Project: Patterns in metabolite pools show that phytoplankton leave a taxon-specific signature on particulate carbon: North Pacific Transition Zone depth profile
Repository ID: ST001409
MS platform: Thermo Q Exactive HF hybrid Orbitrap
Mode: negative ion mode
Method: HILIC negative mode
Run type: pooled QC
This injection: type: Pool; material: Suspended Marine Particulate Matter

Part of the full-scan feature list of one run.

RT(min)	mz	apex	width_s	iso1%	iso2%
17.43	131.035	5.4e5	5	-	-
17.43	134.035	5.3e5	5	-	-
17.43	92.024	5.3e5	7	-	-
17.43	163.062	5.1e5	4	-	-
17.43	136.051	5.1e5	11	-	-
17.43	122.035	4.9e5	7	-	-
17.43	118.040	4.7e5	5	-	-
17.43	105.045	4.6e5	8	-	-
17.43	130.040	4.3e5	6	-	-
17.45	60.983	9.1e5	7	-	-
17.46	96.959	8.0e6	12	-	-
17.46	194.927	1.6e6	4	-	-
17.48	96.969	2.3e6	42	-	-
17.48	98.966	8.3e5	10	-	-
17.49	134.894	5.4e5	7	-	-
17.54	116.928	3.0e6	13	-	-
17.60	209.009	5.7e5	8	-	-
17.62	60.983	1.2e6	25	-	-
17.63	60.870	7.8e5	11	-	-
17.65	114.935	8.6e5	13	-	-
17.68	115.076	5.4e5	61	-	-
17.70	60.008	2.6e6	67	-	-
17.71	135.944	7.8e5	103	-	-
17.73	116.928	9.4e5	20	-	-
17.73	61.002	4.4e5	7	-	-
17.78	96.959	2.7e6	60	-	-
17.84	114.935	9.3e5	18	-	-
17.94	62.996	8.1e6	661	-	-
17.95	60.967	1.1e6	10	-	-
17.95	61.017	7.9e5	12	-	-
17.97	60.870	7.1e5	10	-	-
18.00	114.935	8.0e5	4	-	-
18.01	60.983	1.2e6	18	-	-
18.01	132.056	5.8e5	8	-	-
18.05	98.966	7.7e5	8	-	-
18.12	106.040	2.6e6	5	-	-
18.12	60.870	8.4e5	9	-	-
18.12	173.104	5.3e5	24	-	-
18.14	60.982	8.0e5	6	-	-
18.23	60.983	1.1e6	6	-	-
